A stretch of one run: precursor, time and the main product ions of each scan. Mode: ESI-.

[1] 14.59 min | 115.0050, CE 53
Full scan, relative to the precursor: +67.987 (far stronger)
m/z Int.
63.5299 0.50
63.6297 0.52
89.5830 0.66
91.9890 1.00
91.9940 0.96
97.0409 0.57

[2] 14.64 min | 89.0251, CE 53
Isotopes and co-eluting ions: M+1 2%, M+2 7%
m/z Int.
67.9062 0.01
71.0140 0.02
87.0095 0.02
89.0251 1.00

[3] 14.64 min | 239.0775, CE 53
m/z Int.
61.0301 0.80
71.5933 0.86
90.0891 0.82
93.7417 0.97
99.1673 0.85
135.3997 0.93
190.4334 1.00

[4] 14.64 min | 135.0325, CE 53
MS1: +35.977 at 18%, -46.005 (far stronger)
m/z Int.
56.0163 0.23
65.0146 0.28
75.8907 0.30
89.0252 0.71
89.8800 0.23
91.9927 0.55
92.0264 1.00
135.0322 0.85

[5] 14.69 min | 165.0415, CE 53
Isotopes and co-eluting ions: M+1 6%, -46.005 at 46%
m/z Int.
65.5212 0.32
73.4060 0.32
75.0090 1.00
75.6128 0.31
79.3599 0.35
92.4483 0.34
165.0430 0.47

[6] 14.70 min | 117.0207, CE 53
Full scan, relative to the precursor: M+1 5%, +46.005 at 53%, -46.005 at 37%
m/z Int.
52.0167 0.17
55.2259 0.14
65.4063 0.14
68.4020 0.15
73.0297 1.00
73.2846 0.12
73.7187 0.12
82.5080 0.15
91.9891 0.37
111.5411 0.18

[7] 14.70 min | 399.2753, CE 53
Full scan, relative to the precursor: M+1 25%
m/z Int.
87.6969 0.67
96.5668 0.81
103.6102 0.65
107.5996 0.72
117.6717 0.82
133.1066 0.82
137.7606 1.00
231.2239 0.99
270.3108 0.83

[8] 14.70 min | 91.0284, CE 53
m/z Int.
56.1597 0.92
59.1588 0.86
63.4956 0.86
63.7679 0.90
68.6109 0.86
70.4454 1.00

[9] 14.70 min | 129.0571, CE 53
m/z Int.
63.9191 0.31
84.9437 1.00
91.9907 0.37
93.8982 0.30
94.0551 0.32
100.9515 0.42

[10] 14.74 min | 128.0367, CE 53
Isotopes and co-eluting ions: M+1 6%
m/z Int.
70.9733 0.08
72.1041 0.08
75.9210 0.07
91.9897 0.15
117.0693 0.10
128.0368 1.00

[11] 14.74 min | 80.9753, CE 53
m/z Int.
50.3997 0.84
50.6633 0.75
64.2266 0.79
66.4939 0.81
71.1073 1.00

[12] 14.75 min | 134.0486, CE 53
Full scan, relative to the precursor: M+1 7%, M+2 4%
m/z Int.
70.0355 0.15
91.9028 0.15
91.9940 0.16
92.0267 0.24
107.0376 0.42
116.0088 0.38
134.0486 1.00

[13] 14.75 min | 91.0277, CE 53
m/z Int.
50.0486 0.58
50.0646 0.67
50.9773 0.78
51.9403 0.60
52.0040 0.86
58.9561 0.69
63.9703 0.77
64.0250 0.78
65.9234 0.72
67.9689 0.81
82.0290 0.83
82.0710 0.83
83.9413 0.73
84.1157 0.84
85.9617 0.85
89.0560 1.00

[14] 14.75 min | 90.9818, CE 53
m/z Int.
50.2809 0.69
61.5344 1.00

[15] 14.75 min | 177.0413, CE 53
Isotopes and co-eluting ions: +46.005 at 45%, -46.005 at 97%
m/z Int.
60.9024 0.96
60.9787 1.00
75.0799 0.95
90.8662 0.97

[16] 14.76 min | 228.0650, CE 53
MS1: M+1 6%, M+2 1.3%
m/z Int.
68.9959 1.00
69.9994 0.27
78.9594 0.15
80.9638 0.15
91.9919 0.16
112.9871 0.14
113.9907 0.11
183.9924 0.15

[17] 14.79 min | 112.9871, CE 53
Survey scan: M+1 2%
m/z Int.
68.9959 1.00

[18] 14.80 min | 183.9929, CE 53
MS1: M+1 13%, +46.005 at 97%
m/z Int.
52.0100 0.07
68.9959 1.00
69.9992 0.44
85.9318 0.08
91.9905 0.10
113.9908 0.11
132.9409 0.09
167.8102 0.08
177.9045 0.10

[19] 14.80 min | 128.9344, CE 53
m/z Int.
58.9669 0.16
84.9436 1.00
91.9882 0.19
91.9932 0.35
96.0285 0.18

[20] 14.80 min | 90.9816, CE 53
m/z Int.
52.3707 1.00
59.1843 0.78
72.5955 0.80
87.9380 0.91

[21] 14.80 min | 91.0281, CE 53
m/z Int.
50.1057 0.63
73.6935 1.00
83.6494 0.82

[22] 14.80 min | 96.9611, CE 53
m/z Int.
73.0281 0.04
78.9595 1.00
79.9577 0.34
96.9611 0.77

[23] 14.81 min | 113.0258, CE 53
m/z Int.
68.9958 1.00

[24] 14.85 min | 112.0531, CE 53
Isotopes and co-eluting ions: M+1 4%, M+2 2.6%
m/z Int.
62.3779 0.03
73.1776 0.03
82.4191 0.03
83.3916 0.03
83.9266 0.03
84.7273 0.03
84.7983 0.04
91.9905 0.06
93.6123 0.03
102.8006 0.03
112.0530 1.00

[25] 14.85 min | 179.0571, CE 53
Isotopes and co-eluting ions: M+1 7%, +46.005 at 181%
m/z Int.
55.3818 0.23
59.0138 1.00
71.0140 0.42
73.9582 0.24
85.2782 0.25
85.6687 0.25
111.5926 0.27
119.3253 0.29
127.4966 0.24

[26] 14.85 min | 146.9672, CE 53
m/z Int.
61.9883 1.00
68.5853 0.04
102.7442 0.05
124.2987 0.05
132.8915 0.05

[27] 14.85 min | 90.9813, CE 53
m/z Int.
50.2540 0.97
51.4641 0.79
59.6054 1.00
61.2397 0.91

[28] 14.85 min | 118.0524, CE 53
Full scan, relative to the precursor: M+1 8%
m/z Int.
50.4102 0.28
50.5661 0.25
52.9216 0.26
59.3137 0.26
59.5370 0.31
74.0251 1.00
99.3500 0.32
102.0148 0.33

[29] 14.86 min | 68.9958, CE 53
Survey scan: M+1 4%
m/z Int.
50.4830 0.83
50.5058 0.81
50.6110 0.69
50.9800 0.74
51.1068 0.73
52.0743 0.87
52.3256 0.76
52.9855 0.98
53.5963 0.71
59.7898 0.88
60.0012 0.86
60.0307 0.90
62.0910 0.85
62.6433 0.99
62.7205 1.00
63.3660 0.82
63.9492 0.86
65.9481 0.90
66.3906 0.70
67.3768 0.89

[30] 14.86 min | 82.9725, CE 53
m/z Int.
50.3181 0.71
58.3281 0.77
74.4793 1.00
74.7634 0.87

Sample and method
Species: Mus musculus
Acquired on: Thermo Q Exactive Orbitrap
This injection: time: 4 h after injection; treatment: vehicle (saline); material: duodenum intestinal content; sample source: Intestinal content; treatment group: Vehicle; chromatography: HILIC; Merck SeQuant ZIC-HILIC (150 x 2.1 mm, 5 µm)
Study: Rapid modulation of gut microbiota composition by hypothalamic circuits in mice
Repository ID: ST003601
